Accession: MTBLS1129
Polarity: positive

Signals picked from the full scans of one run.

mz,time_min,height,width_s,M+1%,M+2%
600.714,4.14,4.4e3,2,117,-
881.554,4.14,4.3e3,3,-,-
605.546,4.14,4.1e3,3,-,-
602.536,4.14,4.1e3,2,-,-
893.540,4.14,3.8e3,2,64,-
892.547,4.14,3.6e3,3,62,-
882.794,4.14,3.0e3,3,-,-
904.547,4.14,2.9e3,2,-,-
718.843,4.14,2.9e3,2,-,-
591.695,4.14,2.5e3,2,-,-
608.220,4.15,8.1e3,3,69,-
609.045,4.15,8.0e3,3,60,-
231.907,4.15,6.9e3,4,-,-
615.722,4.15,6.7e3,2,-,-
726.255,4.15,5.5e3,3,-,-
726.455,4.15,5.2e3,3,-,-
608.881,4.15,4.9e3,3,141,-
727.447,4.15,4.8e3,3,50,-
608.056,4.15,4.8e3,3,139,-
903.309,4.15,4.0e3,3,79,-
727.248,4.15,4.0e3,3,-,-
610.039,4.15,3.8e3,1,-,-
718.240,4.15,3.8e3,3,61,-
615.390,4.15,3.5e3,2,-,-
988.770,4.15,3.0e3,4,-,-
727.649,4.15,2.8e3,2,-,-
903.064,4.15,2.6e3,2,161,-
726.056,4.15,2.6e3,3,-,-
605.377,4.15,2.5e3,2,78,-
598.048,4.15,2.5e3,2,-,-
615.558,4.15,7.6e3,3,65,-
616.383,4.15,6.1e3,3,87,-
622.894,4.15,6.0e3,2,79,-
735.262,4.15,4.9e3,3,-,-
616.216,4.15,4.8e3,3,139,-
744.067,4.15,4.7e3,2,-,-
735.060,4.15,4.6e3,2,-,-
617.213,4.15,4.1e3,3,-,-
914.317,4.15,3.8e3,2,54,-
988.591,4.15,3.7e3,5,-,-
735.461,4.15,3.6e3,2,-,-
609.872,4.15,3.5e3,3,73,-
744.860,4.15,3.5e3,2,-,-
612.716,4.15,3.1e3,3,-,-
616.061,4.15,3.1e3,2,-,-
915.554,4.15,3.1e3,3,96,-
734.857,4.15,2.9e3,2,-,-
736.450,4.15,2.7e3,2,-,-
735.859,4.15,2.7e3,2,-,-
623.063,4.16,6.6e3,3,-,-
623.720,4.16,6.5e3,3,62,-
257.975,4.16,5.5e3,3,-,-
745.058,4.16,4.3e3,2,-,-
736.052,4.16,4.3e3,2,-,-
736.254,4.16,4.1e3,3,50,-
623.554,4.16,4.0e3,2,135,-
914.571,4.16,3.7e3,3,-,-
745.260,4.16,3.2e3,2,-,-
744.269,4.16,3.1e3,2,-,-
925.318,4.16,3.1e3,2,57,-
620.223,4.16,3.0e3,2,-,-
753.859,4.16,2.9e3,2,-,-
624.217,4.16,2.8e3,2,91,-
788.616,4.16,2.5e3,3,-,-
762.669,4.16,2.5e3,3,-,-
637.574,4.16,5.6e3,3,-,-
630.232,4.16,5.3e3,3,87,-
637.737,4.16,5.1e3,2,-,-
638.396,4.16,5.0e3,2,72,-
743.866,4.16,4.1e3,2,-,-
630.890,4.16,3.6e3,2,152,-
762.469,4.16,3.0e3,2,-,-
622.724,4.16,3.0e3,2,-,-
925.572,4.16,3.0e3,2,82,-
630.070,4.16,2.8e3,2,161,-
936.326,4.16,2.7e3,2,101,-
631.058,4.17,5.4e3,3,68,-
645.898,4.17,4.0e3,2,-,-
645.733,4.17,4.0e3,2,62,-
645.080,4.17,3.8e3,2,75,-
752.673,4.17,3.6e3,2,-,-
752.870,4.17,3.6e3,3,-,-
375.233,4.17,3.4e3,3,-,-
638.226,4.17,3.3e3,2,135,-
637.903,4.17,3.1e3,2,-,-
753.665,4.17,3.1e3,3,-,-
761.477,4.17,2.8e3,1,-,-
947.339,4.17,2.6e3,2,-,-
126.993,4.17,3.7e3,4,-,-
948.822,4.17,3.6e3,2,-,-
644.907,4.17,3.2e3,3,103,-
653.070,4.17,2.8e3,2,-,-
556.068,4.17,2.6e3,2,-,-
652.410,4.18,3.9e3,2,-,-
652.245,4.18,3.7e3,2,80,-
219.899,4.18,3.6e3,4,-,-
659.752,4.18,3.1e3,2,64,-
660.409,4.18,2.7e3,2,73,-
770.481,4.18,2.7e3,2,-,-
659.585,4.18,2.5e3,2,73,-
771.273,4.18,2.5e3,2,-,-
779.286,4.18,2.5e3,2,-,-
231.907,4.18,6.4e3,19,-,-
257.979,4.18,6.0e3,29,-,-
574.936,4.18,2.8e3,1,-,-
425.249,4.19,1.2e4,4,22,-
667.091,4.19,2.6e3,2,-,-
667.748,4.19,2.5e3,2,-,-
213.146,4.19,4.0e3,3,-,-
147.035,4.19,2.8e3,51,-,-
236.999,4.20,3.4e3,47,-,-
471.183,4.21,7.7e3,3,21,-
261.110,4.22,7.4e3,3,-,-
357.137,4.22,4.5e3,4,21,-
226.178,4.22,2.8e3,3,-,-
287.131,4.23,1.3e4,3,-,-
219.896,4.23,4.1e3,2,-,-
163.051,4.23,3.9e3,3,-,-
226.182,4.23,2.9e3,2,-,-
289.129,4.23,4.4e3,3,-,-
245.914,4.24,2.5e3,10,-,-
307.181,4.25,7.3e3,3,20,-
314.135,4.26,5.6e3,3,-,-
219.899,4.26,3.9e3,6,-,-
356.076,4.27,3.0e3,3,-,-
292.069,4.27,4.2e3,3,-,-
439.159,4.27,3.8e3,3,-,-
189.119,4.27,2.6e3,3,-,-
290.074,4.28,1.0e4,4,-,-
202.216,4.29,1.0e4,3,15,-
282.907,4.29,4.3e3,3,-,-
398.341,4.30,2.6e3,2,-,-
369.193,4.31,9.0e3,3,-,-
295.225,4.31,3.3e3,4,-,-
353.227,4.31,1.0e4,3,19,-
262.113,4.31,8.0e3,3,11,-
277.216,4.31,3.4e3,3,-,-
987.991,4.31,2.8e3,2,62,-
177.955,4.33,2.6e3,4,-,-
177.952,4.34,2.7e3,14,-,-
761.586,4.34,2.5e3,21,-,-
199.183,4.35,1.2e4,3,11,-
262.239,4.35,7.0e3,2,-,-
262.236,4.35,7.0e3,2,18,-
274.968,4.35,2.6e3,9,-,-
115.962,4.37,2.7e3,28,-,-
245.917,4.37,2.6e3,5,-,-
257.975,4.37,5.6e3,3,-,-
236.999,4.38,3.6e3,38,-,-
226.215,4.39,3.3e3,2,-,-
229.139,4.39,2.9e3,14,-,-
245.135,4.39,9.4e3,3,-,-
163.076,4.39,4.6e3,3,-,-
244.225,4.39,3.0e3,3,-,-
202.014,4.40,3.5e3,50,-,-
323.082,4.40,3.3e3,4,-,-
603.532,4.41,2.8e3,21,-,-
216.098,4.42,3.1e3,2,-,-
249.918,4.42,2.7e3,57,-,-
169.046,4.43,5.6e3,122,-,-
210.187,4.43,3.4e3,3,-,-
239.966,4.44,1.1e4,10,-,-
218.151,4.45,4.9e3,92,-,-
330.198,4.45,3.1e3,3,-,-
165.046,4.46,4.3e3,49,-,-
219.896,4.46,4.0e3,4,-,-
187.055,4.46,2.7e3,70,-,-
901.702,4.48,2.6e3,4,-,-
192.137,4.51,2.7e3,4,-,-
188.920,4.51,1.4e4,1,-,-
273.955,4.51,1.0e4,43,-,-
231.910,4.51,8.8e3,5,-,-
318.877,4.51,8.7e3,2,-,-
101.950,4.51,8.6e3,2,-,-
280.098,4.51,7.0e3,1,-,-
100.112,4.51,3.9e3,2,-,-
216.950,4.51,3.8e3,104,-,-
229.143,4.51,3.1e3,6,-,-
282.903,4.53,4.4e3,11,-,-
181.121,4.54,3.5e3,4,-,-
353.144,4.54,2.9e3,3,-,-
407.187,4.54,2.6e3,3,-,-
557.217,4.56,3.3e3,3,-,-
259.097,4.58,3.0e3,3,-,-
603.537,4.59,2.9e3,4,-,-
287.173,4.60,1.1e4,3,-,-
265.190,4.60,4.2e3,3,-,-
282.903,4.62,4.5e3,5,-,-
247.894,4.62,2.5e3,6,-,-
367.135,4.62,9.3e3,3,15,-
316.248,4.62,5.3e3,3,17,-
231.910,4.63,6.5e3,3,-,-
250.177,4.64,1.3e4,7,15,-
231.907,4.66,6.7e3,6,-,-
301.075,4.66,4.0e3,44,-,-
279.092,4.67,1.0e4,120,-,-
761.581,4.67,2.8e3,5,-,-
362.195,4.67,5.0e3,3,21,-
260.925,4.67,3.6e3,47,-,-
272.933,4.68,9.8e3,24,-,-
177.954,4.69,2.8e3,66,-,-
271.188,4.70,9.2e3,4,15,-
219.899,4.70,4.4e3,8,-,-
245.917,4.70,2.6e3,3,-,-
282.907,4.71,4.6e3,8,-,-
247.176,4.71,3.6e3,3,-,-
247.179,4.71,4.0e3,3,-,-
344.212,4.72,4.6e3,3,-,-
761.590,4.72,2.8e3,4,-,-
782.564,4.72,2.5e3,9,42,-
223.066,4.72,2.5e3,3,-,-
308.125,4.73,4.6e3,3,-,-
82.014,4.74,4.4e3,179,-,-
407.242,4.75,4.2e3,5,-,-
761.580,4.75,2.6e3,2,-,-
418.261,4.75,5.5e3,4,21,-
156.041,4.76,5.8e3,288,-,-
260.166,4.78,4.9e3,6,-,-
272.936,4.78,9.5e3,6,-,-
359.289,4.78,7.4e3,3,21,-
215.092,4.78,4.5e3,106,-,-
206.190,4.78,2.5e3,3,-,-
282.903,4.81,4.7e3,2,-,-
272.933,4.82,9.9e3,3,-,-
219.896,4.82,4.2e3,3,-,-
407.187,4.82,3.7e3,2,-,-
761.591,4.82,2.8e3,3,-,-
353.156,4.83,3.5e3,3,-,-
208.943,4.84,5.5e3,145,-,-
411.270,4.84,3.4e3,8,25,-
272.936,4.84,9.9e3,3,-,-
231.907,4.84,6.2e3,10,-,-
418.261,4.84,6.1e3,3,22,-
282.907,4.85,4.5e3,5,-,-
407.239,4.85,2.9e3,7,-,-
90.526,4.86,5.2e3,158,-,-
245.917,4.86,2.5e3,3,-,-
309.131,4.86,7.4e3,3,16,-
365.274,4.86,3.2e3,3,-,-
245.914,4.86,2.7e3,11,-,-
255.157,4.87,4.1e3,3,-,-
282.903,4.87,4.8e3,10,-,-
350.140,4.89,3.4e3,4,-,-
272.933,4.90,9.8e3,3,-,-
236.999,4.90,3.3e3,4,-,-
239.966,4.90,1.2e4,45,-,-
171.139,4.90,3.2e3,3,-,-
256.263,4.90,2.9e3,2,-,-
247.891,4.90,2.6e3,24,-,-
171.992,4.91,4.1e3,237,-,-
318.297,4.94,4.0e3,3,22,-
219.899,4.94,4.3e3,38,-,-
760.581,4.95,5.8e3,38,-,-
344.218,4.96,3.6e3,3,-,-
257.975,4.98,5.1e3,3,23,-
288.291,4.99,6.0e3,8,20,-
358.228,4.99,3.4e3,4,-,-
176.972,4.99,3.2e3,160,-,-
385.306,4.99,8.4e3,3,21,-
129.979,5.01,3.4e3,256,-,-
316.054,5.01,1.3e4,2,-,-
231.908,5.01,8.0e3,35,-,-
101.951,5.01,7.9e3,4,-,-
280.098,5.01,7.5e3,1,-,-
361.869,5.01,2.6e3,4,-,-
56.966,5.02,2.5e3,283,-,-
126.102,5.02,2.5e3,111,-,-
158.961,5.02,9.2e3,164,-,-
169.977,5.02,2.6e3,83,-,-
245.917,5.03,2.8e3,2,-,-
272.257,5.04,6.0e3,3,-,-
274.965,5.04,2.5e3,6,-,-
260.238,5.05,3.0e3,3,-,-
167.549,5.06,3.6e3,72,-,-
184.003,5.06,1.2e4,293,-,-
272.936,5.06,1.0e4,12,-,-
219.896,5.07,4.1e3,3,-,-
147.035,5.08,2.8e3,67,-,-
443.234,5.10,6.3e3,3,30,-
247.891,5.10,2.5e3,5,-,-
535.205,5.11,9.3e3,3,22,107
318.107,5.11,6.9e3,5,16,45
189.138,5.12,1.5e4,3,12,-
139.054,5.12,1.2e4,2,-,-
115.054,5.12,2.7e3,3,-,-
206.096,5.12,2.6e3,3,-,-
105.070,5.12,2.6e3,3,-,-
164.061,5.13,1.0e4,3,-,-
205.089,5.13,8.3e3,3,-,-
391.656,5.13,3.4e3,2,-,-
137.987,5.14,2.9e3,137,-,-
327.008,5.17,2.8e3,4,-,-
214.252,5.17,1.7e4,3,-,-
348.214,5.17,4.2e3,3,-,-
329.003,5.17,2.6e3,5,-,-
350.986,5.18,4.7e3,4,-,-
348.990,5.18,4.6e3,5,-,-
368.280,5.18,3.2e3,3,-,-
419.240,5.20,3.0e3,3,-,-
388.304,5.20,5.2e3,4,26,-
256.299,5.21,6.3e3,3,20,-
126.989,5.21,4.4e3,9,-,-
216.950,5.21,2.9e3,113,-,-
288.291,5.21,2.5e3,3,-,-
245.917,5.21,2.5e3,3,-,-
272.936,5.22,9.5e3,6,-,-
261.110,5.23,3.0e3,10,-,-
217.104,5.23,2.5e3,5,-,-
202.014,5.24,2.8e3,55,-,-
344.280,5.24,1.6e4,3,20,-
217.107,5.24,2.7e3,3,-,-
282.907,5.25,4.5e3,2,-,-
215.924,5.27,2.5e3,3,-,-
367.244,5.27,2.7e3,3,-,-
238.216,5.28,5.3e3,3,-,-
139.018,5.28,7.7e3,77,-,-
218.151,5.29,4.5e3,68,-,-
229.139,5.29,2.5e3,8,-,-
282.903,5.30,4.6e3,18,-,-
839.461,5.30,2.9e3,3,-,-
839.659,5.30,2.9e3,3,-,-
247.891,5.32,2.5e3,22,-,-
174.127,5.32,1.5e4,3,12,-
82.015,5.32,4.4e3,63,-,-
236.999,5.32,3.3e3,34,-,-
209.190,5.34,4.9e3,6,15,-
280.263,5.34,7.5e3,3,22,-
457.254,5.35,3.7e3,6,26,-
256.954,5.35,3.9e3,50,-,-
168.027,5.35,3.3e3,3,-,-
324.237,5.36,6.5e3,3,23,-
261.110,5.36,2.9e3,16,-,-
242.282,5.37,2.7e3,8,-,-
147.037,5.39,2.6e3,2,-,-
217.104,5.40,2.6e3,9,-,-
453.170,5.41,6.6e3,6,30,-
165.988,5.41,2.5e3,18,-,-
272.933,5.41,9.1e3,6,-,-
415.210,5.42,6.3e3,4,25,-
514.318,5.42,4.1e3,4,30,-
165.046,5.42,4.0e3,36,-,-
257.979,5.43,4.2e3,3,-,-
367.246,5.43,2.8e3,4,-,-
257.975,5.44,4.5e3,4,-,-
282.903,5.44,4.3e3,7,-,-
362.173,5.44,4.7e3,4,-,-
414.322,5.44,4.2e3,4,-,-
325.139,5.45,6.4e3,3,17,-
159.077,5.45,5.5e3,3,-,-
307.128,5.45,5.4e3,3,-,-
482.321,5.45,3.7e3,3,34,-
521.217,5.45,3.7e3,3,-,-
168.023,5.47,3.0e3,49,-,-
351.183,5.48,3.6e3,6,16,-
289.202,5.48,2.7e3,4,-,-
335.217,5.49,7.2e3,5,-,-
337.234,5.49,4.3e3,6,-,-
168.027,5.49,2.9e3,3,-,-
293.209,5.49,8.9e3,5,-,-
277.216,5.49,6.3e3,4,-,-
295.226,5.49,5.1e3,4,-,-
395.326,5.50,5.5e3,3,31,-
282.907,5.50,4.4e3,3,-,-
219.899,5.50,3.8e3,3,-,-
393.261,5.50,1.5e4,3,20,-
370.294,5.50,1.5e4,3,19,-
217.107,5.50,2.8e3,3,-,-
198.940,5.51,1.2e4,88,-,-
316.055,5.51,1.1e4,2,-,-
188.919,5.51,9.2e3,1,-,-
101.950,5.51,8.1e3,1,-,-
273.955,5.51,6.8e3,17,-,-
192.942,5.51,4.6e3,2,-,-
77.039,5.51,3.8e3,2,-,-
229.143,5.51,3.7e3,6,-,-
100.110,5.51,2.9e3,1,-,-
292.988,5.51,2.7e3,2,-,-
272.936,5.52,9.8e3,10,-,-
539.208,5.52,1.3e4,3,21,-
391.243,5.52,2.8e3,5,-,-
531.265,5.54,3.0e3,3,38,-
256.168,5.55,4.1e3,3,-,-
272.200,5.55,1.0e4,3,20,-
258.281,5.55,4.5e3,4,18,-
219.899,5.55,3.5e3,7,-,-
73.532,5.55,3.4e3,236,-,-
229.139,5.55,2.6e3,3,-,-
147.037,5.55,2.5e3,5,-,-
149.082,5.56,2.5e3,34,-,-
318.297,5.57,4.6e3,4,-,-
282.903,5.58,4.5e3,12,-,-
335.217,5.58,7.8e3,3,20,-
440.335,5.60,3.9e3,3,-,-
455.383,5.61,1.3e4,3,26,6
603.533,5.61,3.6e3,67,-,-
147.035,5.61,2.5e3,13,-,-
382.315,5.62,9.6e3,3,24,-
175.133,5.62,6.0e3,4,10,-
399.077,5.62,3.7e3,2,-,-
437.188,5.62,3.3e3,2,32,-
